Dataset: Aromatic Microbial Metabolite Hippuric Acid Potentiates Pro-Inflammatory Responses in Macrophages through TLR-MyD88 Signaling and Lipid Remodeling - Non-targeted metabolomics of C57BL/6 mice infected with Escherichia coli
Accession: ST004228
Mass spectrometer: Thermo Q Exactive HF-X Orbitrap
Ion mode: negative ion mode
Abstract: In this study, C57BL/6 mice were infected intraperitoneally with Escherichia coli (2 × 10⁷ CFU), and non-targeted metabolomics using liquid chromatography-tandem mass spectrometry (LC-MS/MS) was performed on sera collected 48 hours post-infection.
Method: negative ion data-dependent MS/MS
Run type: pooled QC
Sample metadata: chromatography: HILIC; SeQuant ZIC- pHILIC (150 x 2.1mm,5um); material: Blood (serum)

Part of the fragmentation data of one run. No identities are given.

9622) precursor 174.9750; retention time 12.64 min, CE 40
78.9590,41|156.9461,100

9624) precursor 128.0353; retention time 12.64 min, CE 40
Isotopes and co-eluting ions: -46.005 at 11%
50.5229,46|79.2309,53|80.3799,49
94.0573,54|128.0355,100

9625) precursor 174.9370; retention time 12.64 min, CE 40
78.9590,43|156.9461,100

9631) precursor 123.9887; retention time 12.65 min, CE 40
69.8525,48|78.9589,82|94.0301,100
107.2568,50

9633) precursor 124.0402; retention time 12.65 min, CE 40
61.0434,29|64.9349,29|78.9590,44
124.0403,100

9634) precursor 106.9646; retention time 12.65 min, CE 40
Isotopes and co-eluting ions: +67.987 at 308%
68.0953,11|76.9796,29|78.9591,100

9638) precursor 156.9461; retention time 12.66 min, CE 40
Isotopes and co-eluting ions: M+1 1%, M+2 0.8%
78.9591,100|156.9462,84

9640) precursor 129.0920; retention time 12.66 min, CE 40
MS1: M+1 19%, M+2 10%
59.9028,23|63.9953,24|86.9592,25
129.0921,100

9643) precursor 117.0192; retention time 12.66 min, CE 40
99.9258,100

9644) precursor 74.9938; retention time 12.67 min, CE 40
59.9671,72|74.9903,41|74.9947,100

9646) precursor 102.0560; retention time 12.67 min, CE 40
51.9437,69|58.7331,60|75.6477,67
102.0563,100

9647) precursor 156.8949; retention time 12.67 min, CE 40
78.9590,100

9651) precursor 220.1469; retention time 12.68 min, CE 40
55.0443,1|55.0470,1|99.1316,1
148.0534,6|205.1234,29|220.1473,100

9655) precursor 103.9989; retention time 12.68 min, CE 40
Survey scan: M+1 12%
85.0658,100

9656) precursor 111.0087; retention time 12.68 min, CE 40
59.1777,31|65.9985,100|73.1436,34
74.6979,37|108.7270,37

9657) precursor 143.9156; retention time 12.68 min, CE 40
54.1032,41|56.6698,46|99.9257,100
113.7147,48|130.8788,43|134.1075,45

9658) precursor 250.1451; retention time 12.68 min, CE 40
78.9590,29|155.9851,3|178.0507,9
216.8510,16|217.8482,6|231.8752,29
232.8723,11|234.1132,4|244.8578,6
250.1452,100

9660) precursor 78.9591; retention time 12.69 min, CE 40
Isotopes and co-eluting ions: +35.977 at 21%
78.9190,1|78.9590,100

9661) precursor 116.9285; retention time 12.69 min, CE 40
60.8141,5|100.9259,100|108.2754,4

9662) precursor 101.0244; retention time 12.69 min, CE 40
73.0294,100

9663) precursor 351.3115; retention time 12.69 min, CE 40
78.9590,22|156.9462,81|174.9568,100
228.0163,2

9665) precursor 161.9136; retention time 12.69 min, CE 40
115.9207,100|144.8910,4|161.9140,18

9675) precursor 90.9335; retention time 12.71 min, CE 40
59.9671,7|74.9908,100|75.9623,2
90.9335,26

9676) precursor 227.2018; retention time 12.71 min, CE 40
78.9591,81|109.9425,8|139.0667,6
163.9761,10|178.8845,8|191.9819,8
194.9589,6|196.8948,27|197.8953,5
227.2018,100

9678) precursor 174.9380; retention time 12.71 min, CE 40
78.9590,45|156.9461,100

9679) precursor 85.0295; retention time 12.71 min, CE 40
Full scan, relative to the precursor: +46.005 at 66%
54.2830,47|85.0291,100

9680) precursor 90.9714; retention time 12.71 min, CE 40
59.9672,6|74.9908,100|90.9714,2

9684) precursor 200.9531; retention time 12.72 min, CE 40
70.9727,3|78.9590,15|156.9461,90
200.9533,100

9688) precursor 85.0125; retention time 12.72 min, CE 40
51.8158,84|74.8932,93|75.0770,100

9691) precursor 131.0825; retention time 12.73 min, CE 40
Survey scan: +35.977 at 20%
101.8053,47|121.9304,40|131.0826,100

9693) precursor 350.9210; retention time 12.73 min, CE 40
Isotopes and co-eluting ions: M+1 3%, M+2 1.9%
78.9589,24|156.9462,92|174.9567,100
304.2641,4

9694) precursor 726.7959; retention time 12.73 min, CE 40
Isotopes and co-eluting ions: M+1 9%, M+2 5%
78.9592,8|156.9462,10|187.2286,3
276.8896,8|278.8692,19|338.8569,7
356.8561,44|374.8672,100|516.9659,3
550.8331,18

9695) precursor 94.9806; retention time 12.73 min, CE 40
54.7577,4|65.1927,4|66.4345,4
77.9695,100|78.9591,5

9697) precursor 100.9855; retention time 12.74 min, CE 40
56.9955,65|73.0294,100|90.9391,91

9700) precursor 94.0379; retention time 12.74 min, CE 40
66.0349,5|74.8829,3|76.9701,12
94.0379,100

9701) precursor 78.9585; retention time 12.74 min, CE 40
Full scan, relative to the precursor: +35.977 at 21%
78.9189,1|78.9590,100

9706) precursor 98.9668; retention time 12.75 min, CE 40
55.1579,78|64.0341,92|76.3839,100
96.0402,94

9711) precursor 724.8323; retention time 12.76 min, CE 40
78.9590,8|156.9462,62|174.9566,85
237.0363,8|258.8829,17|336.8712,39
350.9220,15|354.8777,19|372.8929,100
548.8563,20

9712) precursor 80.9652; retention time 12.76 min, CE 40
62.9645,4|78.9590,50|80.9653,100

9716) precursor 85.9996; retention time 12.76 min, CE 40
52.1470,6|85.9996,100

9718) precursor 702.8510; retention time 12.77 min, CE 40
78.9593,11|100.0803,10|156.9465,41
174.9566,100|218.9777,10|229.9235,15
234.1441,9|297.1634,9|304.2624,11
350.9216,45

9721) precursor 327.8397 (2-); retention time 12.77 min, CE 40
78.9590,29|82.0226,14|92.2882,14
169.8456,15|230.3660,20|288.3463,15
288.8460,33|318.8367,16|327.8400,100
536.5330,16

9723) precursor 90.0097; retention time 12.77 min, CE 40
68.1075,3|90.0098,100

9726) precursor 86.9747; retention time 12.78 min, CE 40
78.9590,100

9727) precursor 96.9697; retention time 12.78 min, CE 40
76.9701,3|78.9589,100|78.9668,27
79.9575,3|96.9695,13

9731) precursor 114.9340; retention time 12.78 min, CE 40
84.0884,3|97.9313,34|112.0231,3
114.9340,100

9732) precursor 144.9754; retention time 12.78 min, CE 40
68.5934,100

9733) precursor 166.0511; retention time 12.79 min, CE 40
68.9957,3|79.9573,56|80.9651,5
121.0293,2|136.0528,2|150.0092,1
166.0541,100

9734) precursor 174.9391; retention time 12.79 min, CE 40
78.9590,43|156.9461,100

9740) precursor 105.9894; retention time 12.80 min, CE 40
59.9963,100|73.0329,5|78.9589,16
105.9897,7

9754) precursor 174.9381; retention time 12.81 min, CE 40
78.9590,42|156.9461,100

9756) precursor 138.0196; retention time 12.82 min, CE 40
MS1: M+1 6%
53.8620,49|59.1128,50|61.6752,47
70.5794,53|78.9582,54|109.0249,100

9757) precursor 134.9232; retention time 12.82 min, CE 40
93.0345,100|107.0502,80

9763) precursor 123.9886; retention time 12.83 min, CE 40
59.2677,93|69.8104,78|78.9592,100
82.7914,79

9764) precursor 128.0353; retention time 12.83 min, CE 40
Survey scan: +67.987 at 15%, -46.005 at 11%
51.2716,59|62.2444,55|69.0976,58
87.8080,73|128.0350,100

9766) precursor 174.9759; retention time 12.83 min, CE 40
78.9590,43|156.9461,100

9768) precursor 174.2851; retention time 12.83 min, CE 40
78.9590,42|156.9461,100

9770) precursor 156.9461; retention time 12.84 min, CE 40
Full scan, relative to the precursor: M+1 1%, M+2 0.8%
78.9590,100|156.9462,83

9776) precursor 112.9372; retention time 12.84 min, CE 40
52.0199,11|68.9958,43|79.9573,19
90.8814,11|112.9373,100

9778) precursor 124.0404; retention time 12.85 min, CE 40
54.5242,34|55.5151,34|70.5621,35
78.9593,53|88.0968,34|96.3549,37
124.0401,100

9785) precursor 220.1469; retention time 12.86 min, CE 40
55.0443,1|55.0467,1|94.8882,1
122.9243,1|148.0531,7|205.1234,31
220.1472,100

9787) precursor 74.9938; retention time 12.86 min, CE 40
59.9671,62|74.9901,42|74.9936,100

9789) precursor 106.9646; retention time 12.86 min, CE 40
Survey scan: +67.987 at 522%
53.2941,12|76.9796,25|78.9590,100
92.2428,15|93.3002,19|94.7161,15

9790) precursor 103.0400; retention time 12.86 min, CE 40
54.8322,79|59.6161,80|62.7296,100
65.9494,80

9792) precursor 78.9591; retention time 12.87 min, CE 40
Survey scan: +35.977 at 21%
78.9189,1|78.9590,100

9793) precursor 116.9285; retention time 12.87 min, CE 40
65.4908,5|82.7357,4|91.1612,5
100.9258,100

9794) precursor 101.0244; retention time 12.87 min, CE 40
51.1126,100|56.7597,100

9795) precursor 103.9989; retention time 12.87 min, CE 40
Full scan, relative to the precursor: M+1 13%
59.5379,82|60.0089,100|62.6551,73
70.7576,76|82.6322,75|85.7595,75

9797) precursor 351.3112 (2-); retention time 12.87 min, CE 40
78.9589,13|156.9462,70|174.9567,100

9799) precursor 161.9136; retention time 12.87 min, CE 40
115.9207,100|144.8918,3|161.9137,15

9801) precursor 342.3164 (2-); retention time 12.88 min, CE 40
62.9640,16|78.9590,37|136.9511,14
298.8396,28|303.3222,35|342.3152,100
410.1007,15|519.9284,15|581.0820,16
637.8114,15

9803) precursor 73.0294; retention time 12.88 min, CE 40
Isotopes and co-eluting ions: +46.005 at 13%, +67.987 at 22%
50.5455,4|52.7972,3|53.7497,4
54.4673,4|60.3222,3|73.0295,100

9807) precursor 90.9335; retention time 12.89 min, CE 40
59.9671,6|74.9907,100|90.9335,28

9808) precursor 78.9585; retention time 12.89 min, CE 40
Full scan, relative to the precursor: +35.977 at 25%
62.9641,1|78.9590,100

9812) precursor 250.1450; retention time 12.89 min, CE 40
78.9590,32|178.0516,6|216.8511,10
217.8497,9|218.1186,6|231.8748,29
232.8731,11|244.8579,6|250.1452,100

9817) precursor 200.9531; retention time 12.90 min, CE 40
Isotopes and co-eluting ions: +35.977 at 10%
78.9591,21|126.9577,3|153.8587,3
156.9462,100|182.9425,5|200.9533,100

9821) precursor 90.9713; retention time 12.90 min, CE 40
59.9672,7|74.9907,100|90.9714,3

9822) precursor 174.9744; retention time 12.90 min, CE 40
78.9590,41|156.9461,100

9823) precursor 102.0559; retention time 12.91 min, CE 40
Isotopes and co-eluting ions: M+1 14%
51.4651,73|73.0295,62|77.2150,64
96.9121,76|102.0565,100

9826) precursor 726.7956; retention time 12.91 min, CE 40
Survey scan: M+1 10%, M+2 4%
78.9591,10|156.9464,11|220.0775,3
276.8898,10|278.8675,23|338.8602,7
356.8561,42|374.8677,100|550.8338,18

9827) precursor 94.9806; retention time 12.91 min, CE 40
51.9261,4|55.5329,4|76.1592,5
77.9696,100

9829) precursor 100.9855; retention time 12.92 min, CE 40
56.9955,66|73.0291,100

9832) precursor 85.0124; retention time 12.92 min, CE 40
59.0836,75|67.6769,100

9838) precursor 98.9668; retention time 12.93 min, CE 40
78.1013,80|79.9448,87|94.1401,100

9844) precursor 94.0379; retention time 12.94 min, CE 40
52.0602,3|66.0349,8|66.0432,3
76.9698,17|94.0378,100

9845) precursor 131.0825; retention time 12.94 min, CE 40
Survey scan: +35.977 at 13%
50.5881,41|131.0823,100

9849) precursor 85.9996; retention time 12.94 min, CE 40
57.2200,7|64.8797,7|69.6966,9
70.0044,8|78.1259,7|80.4957,7
85.9996,100

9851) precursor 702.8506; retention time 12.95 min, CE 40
53.0453,9|75.0605,8|76.0151,8
78.9594,13|156.9462,52|174.9568,100
350.9199,41|472.6904,9|525.2466,9

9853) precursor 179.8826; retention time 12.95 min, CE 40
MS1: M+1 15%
78.9592,13|90.9232,3|99.9258,41
115.9207,12|179.8825,100

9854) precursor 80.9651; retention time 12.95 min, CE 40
62.9641,4|78.9590,50|80.9652,100

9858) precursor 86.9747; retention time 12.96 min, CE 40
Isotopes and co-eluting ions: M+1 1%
78.9590,100

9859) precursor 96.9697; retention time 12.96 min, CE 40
78.9591,100|78.9668,29|79.9573,2
96.9696,13

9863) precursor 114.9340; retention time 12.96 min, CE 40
51.9585,3|71.0502,3|97.9315,26
114.9339,100

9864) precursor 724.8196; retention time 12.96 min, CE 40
76.0112,9|147.8901,9|156.9461,67
174.9569,100|276.8922,12|336.8690,36
354.8787,23|372.8920,83|461.3889,9
605.6204,9

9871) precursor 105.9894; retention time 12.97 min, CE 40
55.9138,7|59.9964,100|78.9590,16

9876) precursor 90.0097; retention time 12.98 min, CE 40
57.0088,3|90.0097,100

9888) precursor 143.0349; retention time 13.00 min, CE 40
50.1712,96|51.4625,100|71.0879,89
114.9619,100

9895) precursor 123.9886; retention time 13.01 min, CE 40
78.9594,100|81.9025,44|95.0293,49

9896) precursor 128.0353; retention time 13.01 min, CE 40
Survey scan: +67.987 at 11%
53.7034,47|67.8529,44|71.4527,43
128.0353,100

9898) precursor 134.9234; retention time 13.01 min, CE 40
107.0496,100

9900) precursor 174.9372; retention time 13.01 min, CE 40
78.9590,43|156.9461,100

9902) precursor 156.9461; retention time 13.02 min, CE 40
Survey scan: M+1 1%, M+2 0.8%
78.9590,100|156.9461,79

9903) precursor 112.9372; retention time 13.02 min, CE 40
68.9956,8|69.3195,2|75.8486,2
79.9574,22|86.4750,2|89.8091,2
112.9373,100

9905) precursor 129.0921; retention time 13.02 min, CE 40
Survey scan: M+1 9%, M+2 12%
67.2548,27|79.9077,26|105.3296,30
125.0416,31|129.0921,100

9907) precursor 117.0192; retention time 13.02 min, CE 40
99.9258,100

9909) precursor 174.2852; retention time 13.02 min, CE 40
78.9590,41|156.9461,100

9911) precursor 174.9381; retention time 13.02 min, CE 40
78.9590,45|156.9461,100

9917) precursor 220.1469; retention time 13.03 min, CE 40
52.0440,1|55.0443,2|141.1374,1
148.0527,7|149.9537,1|162.1912,1
205.1236,26|220.1476,100

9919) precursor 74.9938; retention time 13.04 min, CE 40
54.4769,5|59.9671,60|62.3550,5
74.9901,28|74.9944,100

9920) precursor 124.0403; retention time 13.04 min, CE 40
78.9593,49|90.9090,27|124.0406,100

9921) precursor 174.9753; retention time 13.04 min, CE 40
78.9590,45|156.9461,100

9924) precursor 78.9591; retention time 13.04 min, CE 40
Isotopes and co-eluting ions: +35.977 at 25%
62.9641,1|78.9590,100

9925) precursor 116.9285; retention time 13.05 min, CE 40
50.8368,5|53.9420,4|77.7513,4
86.9981,5|87.1880,5|89.5368,5
100.9258,100

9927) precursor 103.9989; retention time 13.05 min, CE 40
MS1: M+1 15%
50.1736,81|52.5227,100|60.0084,88
79.5644,86|80.5293,89

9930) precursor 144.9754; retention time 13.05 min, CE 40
64.3653,98|94.0259,89|97.3159,100

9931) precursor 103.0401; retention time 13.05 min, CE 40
50.1255,93|74.4106,93|93.8429,100

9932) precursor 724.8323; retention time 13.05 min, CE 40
156.9458,60|174.9567,100|231.9942,10
258.8832,18|276.8936,12|336.8703,33
350.9236,12|354.8798,15|372.8941,94
606.8955,11

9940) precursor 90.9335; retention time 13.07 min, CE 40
59.9671,7|74.9908,100|90.9334,28
